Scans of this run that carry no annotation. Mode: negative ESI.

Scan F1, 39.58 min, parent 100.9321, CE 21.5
100.963: 1 / 100.932: 100
100.925: 44 / 100.898: 1
99.924: 36

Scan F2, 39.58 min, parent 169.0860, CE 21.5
169.086: 42 / 134.893: 12
125.096: 100 / 71.091: 18
71.087: 24 / 71.049: 9
55.952: 6

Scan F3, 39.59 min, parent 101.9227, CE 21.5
101.923: 37 / 99.924: 100

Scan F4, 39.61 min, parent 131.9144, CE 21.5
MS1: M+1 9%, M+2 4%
115.919: 100 / 100.932: 5
99.924: 13

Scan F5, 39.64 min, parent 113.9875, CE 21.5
113.987: 8 / 97.930: 67
75.974: 7 / 69.998: 77
68.994: 100

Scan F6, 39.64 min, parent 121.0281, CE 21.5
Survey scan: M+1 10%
121.028: 100 / 71.093: 6
71.090: 17 / 71.086: 7
71.084: 8

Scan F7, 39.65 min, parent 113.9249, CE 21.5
113.925: 100 / 97.930: 12
69.998: 16 / 68.994: 21

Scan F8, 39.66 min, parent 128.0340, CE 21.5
128.034: 100 / 99.924: 41
88.943: 15 / 70.946: 29
70.942: 61

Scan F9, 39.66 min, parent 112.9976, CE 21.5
68.994: 100

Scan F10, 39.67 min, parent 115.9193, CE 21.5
115.919: 100 / 99.924: 10
70.782: 1

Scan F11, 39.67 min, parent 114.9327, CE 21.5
114.933: 100 / 99.924: 86
97.930: 9 / 68.994: 7

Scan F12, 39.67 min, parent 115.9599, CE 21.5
115.957: 6 / 99.924: 100

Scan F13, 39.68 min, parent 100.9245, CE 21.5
100.925: 100 / 69.910: 13

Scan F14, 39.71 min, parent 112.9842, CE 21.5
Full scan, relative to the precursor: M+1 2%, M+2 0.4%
112.984: 10 / 68.994: 100

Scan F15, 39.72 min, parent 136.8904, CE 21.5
136.890: 100 / 132.971: 3
93.044: 5 / 93.033: 9
71.091: 9 / 71.086: 11

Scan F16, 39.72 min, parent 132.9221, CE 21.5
132.922: 20 / 116.920: 5
115.919: 100 / 100.932: 9

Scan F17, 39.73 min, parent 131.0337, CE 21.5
131.034: 6 / 113.925: 100
99.924: 61 / 87.044: 18
85.064: 8 / 60.092: 5

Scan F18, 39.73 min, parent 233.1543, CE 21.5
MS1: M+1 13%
233.154: 100 / 188.942: 5
70.070: 5 / 70.066: 18
50.051: 2

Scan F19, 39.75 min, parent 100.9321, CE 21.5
100.965: 1 / 100.932: 100
100.925: 44 / 100.902: 1
99.924: 39

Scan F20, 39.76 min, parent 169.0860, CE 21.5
169.086: 42 / 125.096: 100
70.910: 29

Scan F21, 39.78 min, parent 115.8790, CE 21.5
115.879: 7 / 99.924: 100
71.088: 9

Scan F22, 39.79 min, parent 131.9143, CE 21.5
115.919: 100 / 100.932: 6
99.924: 13

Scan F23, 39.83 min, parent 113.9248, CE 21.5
113.925: 100 / 97.930: 10
69.998: 11 / 68.994: 14
55.052: 1

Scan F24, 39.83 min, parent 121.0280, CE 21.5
121.028: 100 / 71.091: 14
71.087: 21

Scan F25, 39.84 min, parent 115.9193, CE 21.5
115.919: 100 / 99.924: 10
70.326: 3

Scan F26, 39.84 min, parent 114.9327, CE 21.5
114.933: 100 / 99.924: 74
97.930: 5 / 71.090: 6
71.086: 5 / 68.994: 8

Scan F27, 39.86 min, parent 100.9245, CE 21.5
100.925: 100 / 69.909: 10

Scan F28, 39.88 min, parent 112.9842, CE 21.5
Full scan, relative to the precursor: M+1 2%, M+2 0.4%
112.984: 11 / 68.994: 100

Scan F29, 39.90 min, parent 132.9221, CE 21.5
132.922: 21 / 115.919: 100
100.932: 7

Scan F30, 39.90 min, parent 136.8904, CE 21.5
136.890: 100 / 104.874: 3
93.044: 4 / 93.033: 8
91.887: 2 / 71.091: 6
71.087: 12

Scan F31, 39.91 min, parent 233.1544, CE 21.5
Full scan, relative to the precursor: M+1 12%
233.154: 100 / 164.721: 3
109.815: 2 / 107.466: 2
70.067: 23 / 67.486: 2
64.281: 2 / 57.182: 2
54.201: 3

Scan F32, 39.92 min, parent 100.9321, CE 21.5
100.932: 100 / 70.978: 2

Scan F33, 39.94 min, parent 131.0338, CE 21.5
131.034: 11 / 113.925: 100
99.924: 72 / 98.937: 10
87.044: 20 / 85.064: 13

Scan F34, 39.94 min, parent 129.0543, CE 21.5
113.894: 81 / 99.924: 95
95.104: 75 / 85.028: 100
57.948: 84

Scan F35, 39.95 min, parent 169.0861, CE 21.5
169.086: 34 / 151.966: 7
144.967: 9 / 134.894: 12
125.096: 100 / 74.094: 6
71.091: 14 / 71.087: 32

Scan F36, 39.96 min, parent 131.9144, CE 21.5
115.919: 100 / 100.932: 5
99.924: 15

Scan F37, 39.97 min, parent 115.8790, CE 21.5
115.881: 7 / 99.924: 100

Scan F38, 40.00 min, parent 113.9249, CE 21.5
113.925: 100 / 97.930: 10
73.929: 1 / 69.998: 14
68.994: 19 / 51.072: 1

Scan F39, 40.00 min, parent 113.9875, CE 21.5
113.988: 19 / 104.110: 7
97.930: 55 / 86.030: 7
69.998: 76 / 68.994: 100

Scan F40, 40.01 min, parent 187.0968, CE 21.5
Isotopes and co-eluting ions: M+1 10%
187.097: 100 / 159.892: 9
158.891: 7 / 150.073: 5
142.928: 8 / 125.096: 50
113.925: 24 / 99.924: 12
98.938: 10 / 97.930: 7

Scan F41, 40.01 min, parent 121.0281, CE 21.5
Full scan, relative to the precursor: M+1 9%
121.028: 100 / 75.087: 6
71.089: 23 / 71.085: 10

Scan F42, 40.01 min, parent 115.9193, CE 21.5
115.919: 100 / 99.924: 11

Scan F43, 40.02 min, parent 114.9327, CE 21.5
114.933: 100 / 99.924: 85
97.930: 10 / 71.090: 4
71.087: 7 / 68.994: 5

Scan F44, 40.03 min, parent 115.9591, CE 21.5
115.960: 6 / 99.924: 100

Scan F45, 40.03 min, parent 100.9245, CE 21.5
100.924: 100 / 69.912: 5
69.907: 7

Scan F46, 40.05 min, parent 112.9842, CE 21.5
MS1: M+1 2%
112.984: 10 / 68.994: 100

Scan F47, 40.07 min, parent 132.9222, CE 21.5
132.922: 19 / 115.919: 100
100.932: 8

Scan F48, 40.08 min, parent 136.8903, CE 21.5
136.890: 100 / 132.988: 3
93.044: 3 / 93.033: 14

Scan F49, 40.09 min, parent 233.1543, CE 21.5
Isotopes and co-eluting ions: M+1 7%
233.154: 100 / 190.194: 2
188.941: 4 / 71.090: 6
71.086: 9 / 61.031: 2
52.930: 2

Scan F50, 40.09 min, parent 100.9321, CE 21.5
100.932: 100 / 71.076: 3

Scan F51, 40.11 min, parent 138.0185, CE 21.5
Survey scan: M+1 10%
138.019: 100 / 108.020: 7
71.090: 19 / 71.086: 25
58.978: 6 / 56.035: 8

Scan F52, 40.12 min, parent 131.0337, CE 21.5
131.033: 15 / 113.925: 100
99.964: 7 / 99.924: 82
98.937: 8 / 87.044: 26
52.009: 9

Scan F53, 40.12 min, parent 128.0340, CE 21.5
128.034: 100 / 71.090: 63
71.086: 89 / 71.080: 18

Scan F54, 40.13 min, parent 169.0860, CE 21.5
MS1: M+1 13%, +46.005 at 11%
169.086: 39 / 161.985: 8
134.894: 9 / 125.096: 100
71.090: 23 / 71.086: 27
71.049: 9 / 60.907: 7

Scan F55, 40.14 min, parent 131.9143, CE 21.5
115.919: 100 / 100.932: 6
99.924: 17 / 71.055: 5

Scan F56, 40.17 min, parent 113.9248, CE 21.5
113.925: 100 / 97.930: 11
70.000: 9 / 69.997: 4
68.994: 16 / 68.991: 2
53.933: 1

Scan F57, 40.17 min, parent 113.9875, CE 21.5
113.987: 20 / 97.930: 61
69.998: 100 / 68.994: 95
50.012: 10

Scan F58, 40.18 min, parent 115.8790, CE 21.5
115.876: 6 / 99.924: 100

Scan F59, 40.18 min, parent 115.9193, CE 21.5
115.919: 100 / 99.924: 10
70.537: 1

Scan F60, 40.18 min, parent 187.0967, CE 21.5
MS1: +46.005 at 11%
187.097: 100 / 159.892: 11
142.927: 8 / 125.096: 45
115.919: 6 / 113.925: 20
99.924: 8 / 98.937: 7
97.930: 8 / 71.069: 23

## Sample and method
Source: Solanum lycopersicum
Instrument: Thermo Q Exactive Plus Orbitrap
Treatment: control (no waterlogging)
Strain: Moneymaker
Extract: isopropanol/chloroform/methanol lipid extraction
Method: C30 reversed phase, negative mode
Material: roots
Sample: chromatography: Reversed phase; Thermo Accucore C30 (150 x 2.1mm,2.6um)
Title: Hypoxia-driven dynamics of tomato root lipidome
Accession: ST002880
